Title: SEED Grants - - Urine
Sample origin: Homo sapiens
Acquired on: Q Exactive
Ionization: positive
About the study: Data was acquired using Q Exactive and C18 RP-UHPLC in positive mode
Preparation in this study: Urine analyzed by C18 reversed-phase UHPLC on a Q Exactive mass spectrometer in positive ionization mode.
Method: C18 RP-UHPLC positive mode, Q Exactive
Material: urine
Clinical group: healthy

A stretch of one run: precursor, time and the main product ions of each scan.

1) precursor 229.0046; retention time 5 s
61.040 (4), 70.065 (5), 83.022 (6), 91.054 (1), 95.085 (1), 105.033 (5), 114.066 (1), 115.982 (2), 116.966 (1), 124.932 (1), 133.100 (1), 140.978 (2), 141.959 (8), 142.943 (5), 143.955 (1), 144.940 (2), 147.116 (2), 151.039 (9), 157.991 (5), 158.003 (1), 158.988 (100), 159.989 (2), 163.939 (1), 166.954 (2), 168.972 (8), 182.999 (8), 184.964 (11), 185.948 (4), 186.983 (19), 188.000 (2), 200.013 (4), 201.010 (58), 202.010 (2), 206.009 (1)

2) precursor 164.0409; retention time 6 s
56.965 (6), 57.034 (2), 61.040 (4), 69.034 (4), 80.945 (5), 83.013 (3), 83.049 (6), 84.960 (100), 85.028 (2), 98.986 (15), 99.044 (4), 100.076 (12), 101.986 (4), 102.970 (25), 105.033 (8), 116.966 (9), 116.997 (27), 117.055 (5), 119.049 (1), 119.997 (6), 120.081 (2), 120.981 (14), 121.064 (1), 122.060 (1), 135.008 (43), 139.030 (8), 139.982 (19), 140.982 (2), 141.025 (86), 141.978 (4), 144.992 (6), 147.044 (5), 153.018 (7), 164.041 (30)

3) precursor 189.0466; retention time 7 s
61.040 (5), 69.034 (2), 81.034 (2), 83.049 (3), 84.044 (4), 86.060 (2), 88.953 (3), 97.101 (2), 98.060 (2), 101.020 (2), 107.085 (3), 111.044 (2), 116.071 (3), 119.030 (23), 122.982 (3), 125.096 (5), 128.071 (3), 129.015 (3), 129.055 (5), 130.050 (4), 132.101 (2), 137.041 (10), 146.081 (4), 146.995 (2), 147.025 (100), 147.977 (4), 161.051 (16), 165.036 (27), 165.988 (4), 179.062 (14)

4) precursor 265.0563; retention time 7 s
83.022 (1), 84.960 (16), 90.948 (2), 98.987 (7), 101.986 (5), 102.970 (5), 116.997 (8), 119.997 (3), 130.050 (3), 135.007 (7), 144.992 (35), 163.003 (100), 177.029 (2), 177.967 (10), 181.013 (13), 194.993 (2), 195.978 (4), 205.024 (16), 210.004 (5), 223.035 (1)

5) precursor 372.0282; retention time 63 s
86.097 (2), 98.986 (2), 110.071 (4), 114.066 (9), 116.997 (6), 121.028 (6), 130.050 (5), 135.008 (5), 147.076 (2), 162.054 (2), 178.017 (7), 178.086 (1), 180.033 (5), 180.065 (11), 195.113 (2), 196.028 (5), 196.097 (5), 198.055 (8), 205.028 (1), 206.012 (27), 216.065 (4), 223.039 (5), 224.023 (100), 225.026 (6), 230.024 (22), 231.006 (2), 242.033 (21), 248.034 (38), 249.017 (2), 266.044 (45), 284.055 (4), 287.985 (13), 305.994 (2), 311.996 (9), 330.007 (36), 348.017 (5)

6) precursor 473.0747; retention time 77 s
105.033 (13), 118.065 (53), 119.068 (1), 130.065 (3), 150.984 (4), 182.974 (3), 200.984 (2), 208.005 (45), 209.008 (2), 209.985 (3), 219.021 (2), 221.985 (2), 225.010 (2), 225.032 (16), 226.016 (10), 233.001 (2), 250.027 (13), 251.010 (3), 251.995 (2), 268.042 (6), 294.016 (3), 310.039 (4), 323.048 (2), 325.063 (100), 326.066 (6), 327.042 (4), 328.050 (9), 329.052 (3), 340.050 (2), 341.058 (5), 343.074 (19), 369.053 (2), 413.041 (6)

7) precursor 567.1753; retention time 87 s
97.991 (3), 116.002 (7), 130.050 (3), 134.012 (5), 142.017 (8), 159.044 (2), 160.028 (13), 178.039 (2), 188.038 (2), 192.033 (10), 206.049 (11), 210.043 (4), 218.048 (4), 224.059 (4), 227.070 (4), 248.058 (2), 259.075 (100), 260.055 (7), 260.079 (3), 277.085 (67), 278.066 (2), 278.089 (3), 281.069 (2), 295.095 (2), 303.071 (14), 312.070 (3), 321.076 (3), 344.128 (15), 345.115 (2), 377.117 (2), 395.127 (4), 435.120 (2), 479.196 (3), 523.182 (2), 567.175 (6)

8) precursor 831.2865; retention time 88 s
97.991 (2), 116.002 (5), 130.050 (1), 134.012 (4), 142.018 (6), 159.043 (1), 160.028 (9), 178.039 (2), 188.038 (2), 192.033 (7), 206.049 (9), 210.043 (2), 218.049 (2), 224.059 (3), 227.071 (3), 248.059 (1), 259.075 (100), 260.055 (5), 260.084 (3), 277.085 (71), 278.093 (3), 295.096 (1), 303.064 (1), 321.074 (2), 327.102 (1), 344.128 (17), 345.109 (3), 377.118 (2), 395.126 (3), 435.121 (1), 462.168 (2), 479.196 (6), 523.186 (4), 567.176 (21), 568.177 (2)

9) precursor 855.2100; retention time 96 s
97.991 (1), 116.002 (3), 134.012 (2), 160.029 (3), 188.038 (2), 206.049 (13), 218.048 (2), 224.059 (2), 248.060 (1), 259.075 (100), 260.057 (7), 260.080 (4), 265.038 (4), 277.086 (71), 278.089 (4), 283.048 (6), 287.101 (10), 301.067 (1), 303.066 (1), 321.076 (16), 326.039 (1), 339.086 (5), 344.995 (5), 345.058 (1), 363.006 (5), 467.150 (7), 511.138 (16), 512.141 (1), 591.096 (31), 592.094 (2)

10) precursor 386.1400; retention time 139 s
84.081 (2), 85.028 (4), 107.049 (7), 114.066 (3), 119.085 (2), 131.049 (2), 133.065 (71), 133.101 (3), 134.068 (4), 141.018 (2), 147.080 (11), 149.096 (1), 151.112 (2), 172.075 (2), 175.075 (81), 176.078 (4), 190.086 (3), 191.089 (3), 191.105 (1), 192.174 (2), 193.086 (100), 194.089 (4), 209.080 (3), 209.115 (4), 210.113 (2), 210.185 (19)

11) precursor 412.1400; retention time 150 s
61.040 (28), 85.028 (1), 130.065 (59), 131.069 (2), 141.018 (4), 149.060 (2), 157.122 (1), 172.076 (2), 176.071 (100), 177.074 (3), 218.081 (2), 288.087 (1), 353.086 (1)

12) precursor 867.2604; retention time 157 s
56.965 (2), 70.065 (9), 72.081 (2), 112.991 (2), 127.087 (2), 130.831 (2), 131.002 (10), 149.012 (2), 215.220 (2), 220.109 (2), 233.115 (2), 239.059 (12), 257.069 (20), 277.074 (30), 295.085 (100), 296.089 (8), 313.096 (15), 363.073 (11), 400.915 (2), 435.095 (4), 453.106 (3), 476.111 (2), 497.184 (3), 515.196 (40), 516.205 (3), 660.392 (2), 792.962 (2)

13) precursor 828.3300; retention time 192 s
85.028 (2), 117.070 (2), 141.018 (7), 145.101 (2), 147.080 (9), 159.029 (3), 159.117 (48), 160.120 (3), 163.075 (15), 173.096 (3), 177.091 (2), 187.112 (6), 191.107 (15), 201.128 (1), 205.122 (100), 206.126 (6), 219.102 (4), 222.149 (2), 240.159 (6), 299.128 (2), 317.138 (3), 345.134 (1), 363.143 (4), 377.121 (1), 381.155 (2), 395.133 (3), 416.192 (3), 447.347 (2)

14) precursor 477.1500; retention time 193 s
61.040 (8), 83.022 (7), 85.028 (2), 114.066 (3), 125.032 (3), 141.018 (3), 149.096 (3), 163.000 (14), 165.054 (19), 166.058 (3), 181.011 (3), 191.106 (11), 192.110 (14), 193.113 (5), 194.115 (3), 203.106 (2), 205.086 (6), 207.101 (9), 211.060 (3), 223.096 (46), 224.100 (9), 241.043 (8), 249.112 (8), 259.055 (6), 259.094 (100), 260.096 (5), 265.107 (21), 266.110 (5), 267.122 (15), 283.117 (27), 284.120 (8), 285.132 (4), 301.070 (4), 343.126 (3), 460.121 (6), 477.148 (74)

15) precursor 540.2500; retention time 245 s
61.040 (2), 81.070 (2), 85.029 (2), 95.085 (2), 105.070 (1), 114.066 (2), 141.018 (6), 159.029 (2), 161.133 (4), 179.107 (5), 191.106 (4), 217.123 (1), 223.112 (5), 227.108 (1), 229.000 (1), 231.102 (2), 231.140 (2), 233.153 (2), 241.122 (7), 243.138 (9), 245.118 (1), 265.159 (6), 267.175 (1), 273.110 (7), 273.185 (2), 283.169 (100), 284.173 (7), 285.185 (5), 301.179 (21), 303.195 (2), 329.175 (12), 347.185 (36), 347.225 (2), 348.188 (2), 459.201 (18), 460.205 (1)

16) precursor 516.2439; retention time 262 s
61.040 (4), 81.070 (3), 83.086 (2), 85.028 (4), 93.070 (2), 95.085 (4), 107.085 (2), 109.101 (4), 121.101 (4), 123.117 (3), 133.101 (2), 135.117 (3), 141.018 (13), 142.021 (2), 149.023 (3), 149.133 (2), 151.112 (3), 159.029 (2), 161.132 (2), 165.091 (100), 166.094 (62), 167.070 (83), 167.096 (8), 168.074 (5), 169.122 (2), 177.091 (2), 269.226 (6), 287.236 (4), 303.195 (3), 304.198 (7), 305.205 (2), 305.247 (4), 321.206 (3), 322.210 (8), 323.183 (4), 447.346 (4)

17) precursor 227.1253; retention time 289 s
57.070 (1), 69.070 (2), 83.086 (2), 84.960 (37), 86.060 (1), 86.096 (3), 95.086 (1), 98.987 (10), 100.112 (6), 101.986 (6), 102.970 (8), 111.080 (1), 114.066 (36), 116.997 (14), 119.997 (5), 120.980 (5), 121.101 (3), 135.008 (14), 144.992 (26), 153.019 (1), 162.007 (3), 163.003 (100), 167.070 (2), 181.013 (12), 186.019 (4), 191.180 (1)

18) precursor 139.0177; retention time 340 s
55.935 (1), 56.965 (100), 57.935 (1), 61.040 (21), 65.006 (1), 72.937 (7), 74.976 (2), 77.013 (2), 89.964 (7), 90.948 (2), 93.070 (2), 94.065 (1), 95.060 (3), 96.009 (4), 97.991 (6), 98.024 (3), 98.060 (2), 98.985 (4), 108.015 (4), 110.060 (3), 111.055 (3), 111.968 (4), 112.966 (3), 113.964 (38), 116.002 (5), 116.972 (14), 116.997 (8), 121.039 (22), 121.076 (3), 122.060 (10), 129.979 (3), 130.977 (1), 131.974 (27), 132.969 (8), 135.007 (11)

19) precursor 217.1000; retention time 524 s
78.884 (1), 80.948 (8), 112.076 (2), 116.973 (2), 133.930 (11), 135.926 (34), 151.941 (28), 153.937 (100), 169.951 (3), 171.948 (17), 174.956 (2), 176.953 (14), 193.998 (2), 201.920 (2)

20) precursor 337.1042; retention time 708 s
64.978 (13), 69.993 (7), 80.948 (27), 82.945 (31), 90.977 (72), 158.964 (23), 226.953 (9), 251.252 (8), 308.900 (8), 337.104 (100)

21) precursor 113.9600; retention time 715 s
61.040 (1), 61.928 (1), 62.024 (2), 71.029 (100), 71.941 (3), 72.045 (2), 72.937 (61), 79.009 (3), 80.035 (28), 82.014 (2), 86.071 (22), 89.002 (1), 90.001 (77), 90.035 (7), 90.948 (11), 91.001 (36), 91.034 (1), 99.006 (58), 100.006 (28), 100.024 (5), 104.082 (6), 108.011 (4)

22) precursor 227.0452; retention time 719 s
56.965 (2), 84.960 (45), 98.987 (11), 101.986 (6), 102.970 (11), 113.964 (1), 114.956 (6), 115.964 (4), 116.952 (2), 116.972 (5), 116.997 (15), 117.960 (2), 117.980 (11), 118.967 (2), 119.975 (5), 119.997 (5), 120.981 (5), 132.967 (4), 133.975 (1), 134.962 (1), 135.008 (16), 139.988 (2), 140.996 (2), 143.959 (2), 143.997 (3), 144.992 (28), 153.018 (2), 161.970 (15), 162.007 (8), 163.003 (100), 163.941 (1), 163.965 (7), 179.980 (1), 181.013 (12), 184.985 (1), 186.019 (5)

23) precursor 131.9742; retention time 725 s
56.965 (22), 59.003 (4), 60.045 (1), 61.040 (17), 68.008 (40), 72.937 (16), 74.976 (3), 77.013 (94), 77.999 (2), 78.999 (3), 79.018 (4), 79.997 (1), 80.018 (2), 83.013 (1), 86.018 (13), 86.096 (3), 87.004 (21), 88.004 (100), 89.002 (43), 89.023 (4), 90.948 (7), 91.023 (3), 97.009 (29), 98.007 (14), 99.014 (4), 100.014 (3), 100.029 (9), 108.958 (2), 111.020 (2), 113.964 (20), 114.966 (4), 115.964 (23), 116.972 (4), 117.959 (9), 118.967 (2), 131.974 (10)

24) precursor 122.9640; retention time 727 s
56.965 (30), 61.040 (2), 70.013 (15), 79.018 (100), 88.023 (49), 97.028 (2)

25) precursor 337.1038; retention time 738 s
116.974 (23), 117.958 (8), 132.970 (55), 134.985 (8), 150.980 (23), 160.965 (73), 178.975 (83), 222.887 (3), 223.919 (3), 224.902 (51), 225.865 (3), 225.886 (6), 237.021 (3), 243.875 (18), 249.897 (20), 250.880 (6), 251.889 (9), 252.897 (26), 253.881 (10), 254.887 (3), 265.914 (4), 266.924 (15), 267.908 (19), 268.871 (36), 277.052 (11), 277.893 (11), 278.901 (4), 286.882 (22), 295.902 (22), 296.910 (3), 308.806 (8), 309.929 (14), 314.817 (4), 314.876 (7), 320.897 (8), 337.104 (100)

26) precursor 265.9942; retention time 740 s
61.040 (21), 74.953 (3), 84.960 (13), 90.948 (18), 90.972 (5), 98.987 (5), 104.951 (5), 106.966 (5), 116.997 (6), 124.977 (9), 130.050 (4), 134.961 (16), 135.008 (4), 144.992 (22), 148.988 (15), 149.972 (15), 152.972 (5), 159.957 (5), 163.003 (58), 164.006 (5), 166.999 (6), 176.971 (5), 177.967 (100), 181.013 (9), 191.994 (12), 192.978 (4), 194.994 (19), 195.978 (32), 202.963 (6), 205.025 (7), 205.962 (13), 209.011 (3), 210.005 (51), 220.973 (5), 224.928 (6), 238.000 (6)

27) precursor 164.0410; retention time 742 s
55.935 (3), 56.965 (5), 61.040 (11), 69.034 (4), 84.960 (64), 90.948 (4), 91.964 (4), 93.960 (4), 98.987 (9), 100.076 (7), 102.970 (19), 105.033 (5), 113.964 (5), 116.952 (4), 116.966 (9), 116.997 (17), 118.968 (12), 119.975 (10), 119.997 (4), 120.981 (8), 131.974 (3), 132.969 (4), 135.008 (28), 136.986 (4), 138.981 (5), 139.029 (9), 139.982 (18), 140.030 (5), 140.972 (6), 140.983 (3), 141.025 (100), 141.979 (3), 144.992 (5), 150.980 (3), 153.018 (5), 164.041 (38)

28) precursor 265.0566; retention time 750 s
61.040 (18), 84.960 (17), 90.948 (5), 98.986 (7), 101.986 (4), 102.970 (4), 106.966 (1), 116.997 (8), 119.997 (1), 130.050 (3), 134.961 (5), 135.008 (7), 144.992 (36), 148.989 (2), 149.973 (4), 159.019 (1), 159.956 (2), 163.003 (100), 166.999 (2), 175.972 (1), 177.030 (1), 177.967 (27), 181.013 (12), 186.018 (1), 191.994 (5), 194.994 (4), 195.978 (10), 202.963 (1), 205.025 (14), 205.961 (2), 210.005 (13), 226.894 (1)
